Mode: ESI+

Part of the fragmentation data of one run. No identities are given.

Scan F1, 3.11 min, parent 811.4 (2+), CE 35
m/z 1222.7 : 998 / 1166.5 : 418 / 1165.5 : 1896 / 1164.4 : 1153 / 1066.5 : 716 / 1065.6 : 551 / 802.0 : 437 / 794.6 : 501 / 793.9 : 1157 / 793.3 : 770 / 789.1 : 1583 / 788.3 : 1947 / 780.1 : 462 / 737.5 : 4399 / 736.8 : 9999 / 722.9 : 1604 / 680.9 : 1470 / 680.2 : 6572 / 671.3 : 566 / 667.5 : 550 / 666.7 : 1326 / 626.3 : 410

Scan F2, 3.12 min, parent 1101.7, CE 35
m/z 1083.6 : 2881 / 1043.5 : 2243 / 988.4 : 485 / 970.6 : 450 / 892.4 : 708 / 891.4 : 626 / 665.3 : 9999 / 647.2 : 2724 / 607.3 : 875 / 486.2 : 631 / 485.3 : 1398 / 339.2 : 517

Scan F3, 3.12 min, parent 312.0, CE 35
m/z 284.1 : 9999 / 283.0 : 842 / 269.9 : 5141 / 249.1 : 430 / 248.1 : 2624 / 247.1 : 1343 / 246.1 : 5497 / 211.2 : 637 / 210.1 : 435 / 206.1 : 810 / 204.0 : 2055 / 177.0 : 553

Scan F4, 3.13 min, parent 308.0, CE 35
m/z 280.1 : 9999 / 266.0 : 5302 / 245.1 : 1119 / 244.0 : 8949 / 209.1 : 915 / 208.1 : 780 / 202.1 : 2885 / 175.1 : 859

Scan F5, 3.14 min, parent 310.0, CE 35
m/z 282.0 : 9999 / 267.9 : 5034 / 247.0 : 673 / 246.0 : 4797 / 245.3 : 937 / 244.0 : 2428 / 209.2 : 724 / 208.1 : 493 / 204.0 : 1809 / 202.1 : 925 / 176.9 : 622

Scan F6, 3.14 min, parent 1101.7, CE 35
m/z 1083.6 : 2900 / 1043.4 : 2079 / 970.5 : 544 / 892.3 : 662 / 891.4 : 693 / 665.3 : 9999 / 647.4 : 3025 / 632.3 : 481 / 607.4 : 972 / 504.3 : 461 / 486.4 : 809 / 485.3 : 2171 / 339.2 : 581

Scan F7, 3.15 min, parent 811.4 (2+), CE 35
m/z 1222.6 : 422 / 1221.6 : 666 / 1165.6 : 947 / 1164.5 : 1665 / 1066.5 : 411 / 1065.5 : 661 / 801.7 : 427 / 793.6 : 719 / 788.1 : 1900 / 737.4 : 1573 / 736.6 : 9999 / 727.7 : 462 / 723.1 : 737 / 722.4 : 731 / 681.0 : 622 / 680.1 : 4951 / 666.1 : 1279

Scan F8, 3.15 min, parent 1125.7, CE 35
m/z 1107.6 : 2308 / 1106.6 : 2566 / 1067.6 : 7861 / 1066.6 : 9999 / 1065.9 : 1165 / 996.6 : 526 / 995.6 : 804

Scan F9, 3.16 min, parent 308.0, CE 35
m/z 280.1 : 9999 / 266.0 : 5195 / 245.1 : 1112 / 244.0 : 8212 / 209.1 : 862 / 208.1 : 818 / 202.1 : 2673 / 175.1 : 871

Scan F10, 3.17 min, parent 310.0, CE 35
m/z 282.0 : 9999 / 268.0 : 5663 / 247.1 : 665 / 246.0 : 5673 / 245.0 : 491 / 244.1 : 2566 / 209.1 : 601 / 208.1 : 533 / 204.1 : 1821 / 202.1 : 870 / 177.0 : 521

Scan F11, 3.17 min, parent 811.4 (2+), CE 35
m/z 1222.5 : 676 / 1221.6 : 933 / 1166.6 : 480 / 1165.6 : 1670 / 1164.5 : 2771 / 1066.6 : 713 / 1065.5 : 976 / 994.5 : 554 / 801.7 : 876 / 793.6 : 1199 / 789.0 : 478 / 788.1 : 2724 / 737.0 : 9999 / 736.3 : 8119 / 727.9 : 832 / 723.5 : 451 / 722.6 : 1875 / 681.0 : 1197 / 680.1 : 7719 / 666.1 : 2108 / 308.2 : 427

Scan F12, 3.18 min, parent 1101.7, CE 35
m/z 1083.5 : 2817 / 1043.4 : 2159 / 970.6 : 407 / 892.5 : 577 / 891.4 : 471 / 745.4 : 414 / 665.3 : 9999 / 647.3 : 2939 / 607.3 : 1082 / 504.2 : 500 / 486.3 : 659 / 485.4 : 1777 / 339.2 : 548

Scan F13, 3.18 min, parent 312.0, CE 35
m/z 284.1 : 9999 / 283.2 : 1236 / 270.0 : 5131 / 269.3 : 462 / 249.2 : 478 / 248.0 : 2780 / 247.1 : 1258 / 246.0 : 6342 / 211.1 : 635 / 210.1 : 568 / 206.0 : 917 / 203.9 : 1970 / 177.1 : 600

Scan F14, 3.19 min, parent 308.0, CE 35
m/z 280.0 : 9999 / 266.0 : 4970 / 245.1 : 1167 / 244.0 : 8588 / 209.2 : 974 / 208.2 : 637 / 202.0 : 2663 / 175.0 : 917

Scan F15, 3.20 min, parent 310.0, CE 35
m/z 282.1 : 9999 / 281.5 : 637 / 268.0 : 5463 / 247.2 : 799 / 246.1 : 6679 / 245.1 : 563 / 244.1 : 2917 / 209.1 : 636 / 208.1 : 535 / 204.0 : 1883 / 202.1 : 962 / 177.1 : 555

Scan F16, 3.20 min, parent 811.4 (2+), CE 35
m/z 1222.5 : 535 / 1221.6 : 580 / 1165.6 : 1219 / 1164.5 : 1546 / 1065.5 : 702 / 801.9 : 492 / 793.1 : 714 / 788.6 : 1817 / 787.8 : 945 / 737.5 : 1976 / 736.7 : 9999 / 722.7 : 1340 / 680.9 : 1170 / 680.0 : 4477 / 666.2 : 1306

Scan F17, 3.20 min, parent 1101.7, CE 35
m/z 1083.7 : 2368 / 1043.4 : 1604 / 988.5 : 695 / 970.5 : 646 / 892.5 : 533 / 891.5 : 598 / 665.3 : 9999 / 647.3 : 2441 / 607.3 : 864 / 486.2 : 771 / 485.4 : 1479

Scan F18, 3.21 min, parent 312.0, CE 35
m/z 284.0 : 9999 / 283.2 : 1664 / 270.0 : 5854 / 249.1 : 487 / 248.1 : 3117 / 247.1 : 1593 / 246.0 : 6244 / 211.1 : 563 / 210.2 : 644 / 206.1 : 1113 / 204.0 : 1988 / 177.0 : 668

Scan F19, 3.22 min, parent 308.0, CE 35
m/z 280.0 : 9999 / 266.0 : 5478 / 245.0 : 1202 / 244.0 : 8759 / 209.2 : 871 / 208.1 : 785 / 202.0 : 2905 / 175.1 : 863

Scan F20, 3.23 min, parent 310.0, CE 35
m/z 282.0 : 9999 / 268.0 : 4409 / 247.1 : 911 / 246.1 : 5292 / 245.1 : 419 / 244.0 : 2763 / 211.1 : 401 / 209.2 : 471 / 204.0 : 1805 / 202.1 : 1084 / 177.1 : 501

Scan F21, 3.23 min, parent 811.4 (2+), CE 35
m/z 1222.6 : 731 / 1221.7 : 555 / 1166.7 : 594 / 1165.5 : 1698 / 1164.6 : 1284 / 1066.5 : 709 / 1065.5 : 595 / 801.9 : 654 / 793.6 : 1014 / 789.1 : 1031 / 788.2 : 2087 / 737.9 : 713 / 737.0 : 9999 / 736.3 : 3281 / 728.0 : 479 / 723.4 : 637 / 722.7 : 1556 / 680.5 : 4394 / 679.8 : 1345 / 667.0 : 437 / 666.1 : 1312

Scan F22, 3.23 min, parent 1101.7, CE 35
m/z 1083.6 : 3237 / 1043.4 : 1980 / 970.4 : 465 / 892.5 : 521 / 891.4 : 804 / 665.3 : 9999 / 647.3 : 3069 / 607.2 : 929 / 504.3 : 505 / 486.3 : 769 / 485.3 : 1538 / 339.3 : 505

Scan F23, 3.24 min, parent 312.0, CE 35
m/z 284.1 : 9999 / 283.3 : 1185 / 269.9 : 5888 / 248.2 : 2851 / 247.1 : 1077 / 246.1 : 6279 / 211.2 : 641 / 210.1 : 597 / 206.1 : 1074 / 204.0 : 2116 / 177.1 : 527

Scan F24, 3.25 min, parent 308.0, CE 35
m/z 280.0 : 9999 / 266.0 : 5497 / 245.1 : 1442 / 244.0 : 9574 / 209.1 : 1034 / 208.0 : 776 / 202.0 : 3156 / 175.0 : 884

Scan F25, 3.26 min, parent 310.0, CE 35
m/z 282.0 : 9999 / 267.9 : 5014 / 247.1 : 782 / 246.1 : 5292 / 245.3 : 1167 / 244.1 : 2741 / 209.1 : 606 / 208.2 : 429 / 204.0 : 1656 / 202.0 : 839 / 177.1 : 545

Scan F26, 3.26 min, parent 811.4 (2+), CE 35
m/z 1222.7 : 748 / 1165.6 : 2123 / 1164.7 : 882 / 1066.5 : 1156 / 1065.5 : 431 / 995.4 : 438 / 994.5 : 418 / 793.7 : 1188 / 788.4 : 2328 / 738.1 : 780 / 737.4 : 2954 / 736.8 : 9999 / 723.0 : 2130 / 681.0 : 1286 / 680.2 : 3794 / 666.4 : 1356

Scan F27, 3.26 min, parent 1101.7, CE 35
m/z 1083.7 : 2959 / 1043.4 : 2131 / 970.4 : 721 / 892.4 : 875 / 891.4 : 466 / 745.3 : 416 / 665.3 : 9999 / 647.2 : 2700 / 632.2 : 443 / 607.3 : 1173 / 486.3 : 871 / 485.3 : 1971 / 339.2 : 575

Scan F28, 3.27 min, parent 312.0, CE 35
m/z 284.0 : 9999 / 283.2 : 2230 / 269.9 : 5566 / 249.2 : 414 / 248.1 : 3108 / 247.1 : 1938 / 246.1 : 5517 / 245.3 : 873 / 211.2 : 589 / 210.1 : 541 / 206.1 : 875 / 204.0 : 2026 / 177.0 : 546

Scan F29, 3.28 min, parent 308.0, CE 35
m/z 280.0 : 9999 / 265.9 : 5004 / 245.1 : 1360 / 244.0 : 8515 / 209.1 : 807 / 208.2 : 682 / 202.0 : 2673 / 175.0 : 680

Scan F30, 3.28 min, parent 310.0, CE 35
m/z 282.0 : 9999 / 267.9 : 5527 / 247.1 : 768 / 246.1 : 5361 / 245.4 : 799 / 244.1 : 2496 / 209.1 : 630 / 208.1 : 417 / 204.0 : 1598 / 202.1 : 824

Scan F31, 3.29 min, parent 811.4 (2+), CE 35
m/z 1222.6 : 475 / 1221.6 : 746 / 1165.6 : 1054 / 1164.5 : 1743 / 1066.5 : 422 / 1065.5 : 642 / 994.4 : 462 / 801.8 : 563 / 793.2 : 674 / 788.5 : 1426 / 787.9 : 963 / 737.5 : 1360 / 736.6 : 9999 / 727.7 : 453 / 722.7 : 1305 / 680.5 : 2651 / 679.9 : 3259 / 666.1 : 1202

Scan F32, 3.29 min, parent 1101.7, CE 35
m/z 1083.7 : 2778 / 1043.4 : 1931 / 970.5 : 403 / 892.4 : 609 / 891.3 : 731 / 665.2 : 9999 / 647.3 : 2433 / 607.2 : 679 / 504.3 : 499 / 486.3 : 808 / 485.3 : 1636 / 339.2 : 622

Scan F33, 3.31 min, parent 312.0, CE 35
m/z 284.0 : 9999 / 283.0 : 1138 / 269.9 : 5180 / 248.1 : 2766 / 247.1 : 1636 / 246.1 : 5771 / 245.3 : 507 / 211.1 : 643 / 210.1 : 405 / 206.1 : 965 / 203.9 : 2025 / 177.1 : 638

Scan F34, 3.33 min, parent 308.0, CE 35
m/z 280.0 : 9999 / 265.9 : 5156 / 245.0 : 1361 / 244.1 : 8520 / 209.1 : 764 / 208.2 : 770 / 202.0 : 2719 / 175.0 : 754

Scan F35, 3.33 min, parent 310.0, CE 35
m/z 282.0 : 9999 / 267.9 : 5351 / 247.1 : 637 / 246.0 : 5561 / 245.3 : 691 / 244.1 : 2529 / 209.2 : 570 / 208.1 : 451 / 204.1 : 1760 / 202.1 : 995 / 177.1 : 552

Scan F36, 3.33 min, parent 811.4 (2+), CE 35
m/z 1222.6 : 469 / 1221.6 : 674 / 1165.6 : 1139 / 1164.5 : 1655 / 1066.5 : 461 / 1065.5 : 693 / 801.8 : 543 / 794.0 : 413 / 793.2 : 710 / 788.1 : 1886 / 737.4 : 1560 / 736.6 : 9999 / 727.7 : 492 / 722.6 : 1343 / 681.0 : 884 / 680.1 : 4987 / 666.1 : 1212

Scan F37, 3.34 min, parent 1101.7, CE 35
m/z 1083.7 : 2373 / 1043.4 : 2270 / 988.5 : 496 / 970.4 : 500 / 892.5 : 550 / 891.3 : 519 / 665.2 : 9999 / 647.4 : 3049 / 607.2 : 834 / 514.2 : 402 / 504.4 : 472 / 486.3 : 756 / 485.3 : 2184 / 339.2 : 470

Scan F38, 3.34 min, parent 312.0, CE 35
m/z 284.0 : 9999 / 283.3 : 1203 / 270.0 : 5727 / 249.1 : 564 / 248.1 : 3108 / 247.1 : 1283 / 246.0 : 6118 / 211.2 : 622 / 210.2 : 515 / 209.2 : 406 / 206.1 : 1059 / 204.0 : 1737 / 177.1 : 573

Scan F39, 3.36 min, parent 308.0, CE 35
m/z 280.0 : 9999 / 266.0 : 5532 / 245.0 : 1490 / 244.1 : 8183 / 209.1 : 728 / 208.1 : 613 / 202.1 : 2763 / 175.0 : 900

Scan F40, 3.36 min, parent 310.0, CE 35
m/z 282.0 : 9999 / 268.0 : 5410 / 247.1 : 826 / 246.1 : 5048 / 245.3 : 896 / 244.1 : 2939 / 209.1 : 493 / 208.0 : 419 / 204.0 : 1792 / 202.0 : 957

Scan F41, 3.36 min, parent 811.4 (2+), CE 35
m/z 1222.5 : 715 / 1221.5 : 1159 / 1166.6 : 528 / 1165.5 : 1457 / 1164.5 : 2531 / 1066.5 : 672 / 1065.5 : 1092 / 994.5 : 702 / 801.8 : 726 / 794.0 : 669 / 793.3 : 892 / 788.9 : 597 / 788.1 : 3086 / 737.0 : 9999 / 736.3 : 9189 / 727.9 : 1020 / 723.5 : 435 / 722.6 : 1913 / 680.5 : 4419 / 679.9 : 5034 / 666.1 : 1981 / 308.2 : 449

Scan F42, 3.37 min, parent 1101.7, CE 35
m/z 1083.5 : 2732 / 1043.5 : 1850 / 970.5 : 928 / 892.4 : 885 / 891.4 : 614 / 745.5 : 408 / 665.3 : 9999 / 647.3 : 2861 / 607.3 : 883 / 486.2 : 529 / 485.3 : 1719 / 339.1 : 619

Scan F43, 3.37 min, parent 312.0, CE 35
m/z 284.0 : 9999 / 283.0 : 1283 / 269.9 : 5449 / 248.1 : 2951 / 247.1 : 1651 / 246.1 : 5712 / 245.2 : 413 / 211.1 : 583 / 210.1 : 663 / 206.0 : 850 / 203.9 : 1854 / 177.1 : 642

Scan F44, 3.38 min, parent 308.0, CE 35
m/z 280.0 : 9999 / 265.9 : 5068 / 245.1 : 1244 / 244.1 : 8896 / 209.1 : 741 / 208.1 : 652 / 202.0 : 3047 / 175.1 : 763

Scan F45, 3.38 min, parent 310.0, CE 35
m/z 282.0 : 9999 / 267.9 : 5248 / 247.1 : 805 / 246.0 : 5781 / 245.3 : 729 / 244.1 : 2881 / 209.1 : 583 / 208.1 : 446 / 204.0 : 1983 / 202.1 : 752 / 177.0 : 609

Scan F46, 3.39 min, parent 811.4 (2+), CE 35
m/z 1222.5 : 839 / 1166.6 : 557 / 1165.6 : 1642 / 1164.5 : 1107 / 1066.4 : 759 / 1065.5 : 534 / 794.2 : 508 / 793.5 : 577 / 788.4 : 2313 / 737.5 : 3388 / 736.7 : 9999 / 728.2 : 456 / 722.8 : 1821 / 680.9 : 1651 / 680.1 : 4502 / 666.2 : 2015

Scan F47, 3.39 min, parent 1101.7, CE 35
m/z 1083.6 : 3183 / 1043.4 : 1843 / 970.4 : 585 / 892.3 : 693 / 891.3 : 771 / 745.4 : 418 / 665.3 : 9999 / 647.4 : 2505 / 607.4 : 832 / 504.2 : 458 / 486.2 : 617 / 485.3 : 1634 / 339.2 : 418

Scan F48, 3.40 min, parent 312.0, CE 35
m/z 284.0 : 9999 / 283.3 : 1889 / 270.0 : 5815 / 249.0 : 462 / 248.0 : 3330 / 247.1 : 1312 / 246.1 : 6035 / 211.1 : 669 / 210.1 : 532 / 206.1 : 972 / 203.9 : 1918 / 177.0 : 655

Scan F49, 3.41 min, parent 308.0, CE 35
m/z 280.1 : 9999 / 265.9 : 5297 / 245.1 : 1164 / 244.0 : 9008 / 209.2 : 711 / 208.1 : 847 / 202.1 : 2986 / 175.0 : 879

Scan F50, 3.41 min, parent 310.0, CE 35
m/z 282.0 : 9999 / 268.0 : 5200 / 247.2 : 582 / 246.1 : 5024 / 245.3 : 1032 / 244.1 : 2722 / 209.2 : 539 / 208.1 : 448 / 204.0 : 1833 / 202.0 : 854 / 177.1 : 468

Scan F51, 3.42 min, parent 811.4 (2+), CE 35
m/z 1222.6 : 430 / 1221.6 : 564 / 1165.6 : 1371 / 1164.6 : 1639 / 1066.6 : 496 / 1065.5 : 833 / 801.8 : 459 / 794.0 : 503 / 793.2 : 749 / 789.1 : 510 / 788.1 : 1752 / 737.5 : 1310 / 736.6 : 9999 / 727.7 : 499 / 722.7 : 1251 / 681.1 : 1060 / 680.1 : 4719 / 666.1 : 1328

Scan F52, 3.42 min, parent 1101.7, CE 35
m/z 1083.5 : 2729 / 1043.4 : 2063 / 988.4 : 444 / 970.5 : 518 / 892.4 : 644 / 891.2 : 470 / 665.3 : 9999 / 647.3 : 2915 / 607.4 : 1055 / 504.3 : 466 / 486.3 : 875 / 485.3 : 1521 / 339.1 : 489

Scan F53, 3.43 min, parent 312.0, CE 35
m/z 284.0 : 9999 / 283.2 : 1603 / 270.0 : 6616 / 249.1 : 668 / 248.1 : 3645 / 247.1 : 1708 / 246.1 : 6694 / 211.2 : 752 / 210.1 : 526 / 209.1 : 458 / 206.0 : 1088 / 204.0 : 2008 / 177.0 : 508

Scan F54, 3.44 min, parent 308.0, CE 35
m/z 280.0 : 9999 / 265.9 : 5414 / 245.1 : 1150 / 244.1 : 8769 / 209.2 : 843 / 208.1 : 754 / 202.0 : 2856 / 175.0 : 823

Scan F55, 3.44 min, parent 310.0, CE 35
m/z 282.0 : 9999 / 267.9 : 5576 / 247.1 : 711 / 246.1 : 5742 / 245.2 : 587 / 244.1 : 2793 / 209.1 : 710 / 208.1 : 432 / 204.0 : 1755 / 202.0 : 846 / 177.1 : 514

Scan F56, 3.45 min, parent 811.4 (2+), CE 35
m/z 1222.7 : 676 / 1165.6 : 1308 / 1164.5 : 1094 / 1066.5 : 658 / 801.9 : 572 / 793.8 : 688 / 789.2 : 436 / 788.3 : 1470 / 738.0 : 437 / 736.9 : 9999 / 728.0 : 464 / 722.8 : 1032 / 680.9 : 1254 / 680.2 : 3816 / 666.6 : 1251

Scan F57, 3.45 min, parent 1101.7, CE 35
m/z 1083.5 : 2468 / 1043.4 : 1642 / 988.4 : 451 / 892.2 : 421 / 891.3 : 589 / 665.3 : 9999 / 647.3 : 2954 / 632.4 : 420 / 607.2 : 1010 / 504.3 : 418 / 486.3 : 554 / 485.3 : 1717

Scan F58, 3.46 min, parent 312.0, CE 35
m/z 284.1 : 9999 / 283.2 : 1805 / 270.0 : 4880 / 269.1 : 461 / 249.1 : 484 / 248.1 : 3598 / 247.1 : 1577 / 246.0 : 5917 / 245.3 : 604 / 211.2 : 581 / 210.1 : 648 / 209.2 : 428 / 206.0 : 1091 / 204.0 : 1689 / 177.1 : 576

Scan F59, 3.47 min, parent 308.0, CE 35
m/z 280.1 : 9999 / 265.9 : 5371 / 245.1 : 1094 / 244.0 : 9262 / 209.1 : 1000 / 208.1 : 949 / 202.0 : 3225 / 175.1 : 682

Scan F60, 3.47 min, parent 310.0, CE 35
m/z 281.9 : 9999 / 268.0 : 4848 / 247.2 : 849 / 246.1 : 5727 / 245.1 : 651 / 244.0 : 2807 / 209.2 : 615 / 208.2 : 484 / 204.0 : 1882 / 201.9 : 676 / 177.0 : 511

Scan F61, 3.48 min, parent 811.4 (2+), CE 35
m/z 1222.6 : 710 / 1166.5 : 487 / 1165.5 : 1350 / 1164.6 : 1105 / 1066.5 : 649 / 1065.6 : 462 / 801.8 : 452 / 793.8 : 754 / 793.1 : 561 / 788.9 : 525 / 788.3 : 1522 / 737.5 : 1982 / 736.7 : 9999 / 728.0 : 570 / 722.8 : 1304 / 681.0 : 1428 / 680.2 : 4829 / 666.5 : 1188

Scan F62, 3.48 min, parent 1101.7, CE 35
m/z 1083.6 : 2934 / 1043.4 : 2134 / 970.5 : 537 / 892.3 : 656 / 891.4 : 721 / 745.2 : 413 / 665.2 : 9999 / 647.2 : 2754 / 607.3 : 1073 / 598.3 : 402 / 504.2 : 521 / 486.2 : 987 / 485.2 : 2066 / 339.2 : 762

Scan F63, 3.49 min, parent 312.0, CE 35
m/z 284.0 : 9999 / 283.2 : 1163 / 269.9 : 6254 / 249.1 : 403 / 248.1 : 3674 / 247.1 : 1727 / 246.1 : 6591 / 211.1 : 685 / 210.1 : 477 / 206.1 : 1110 / 204.0 : 2021 / 177.0 : 804
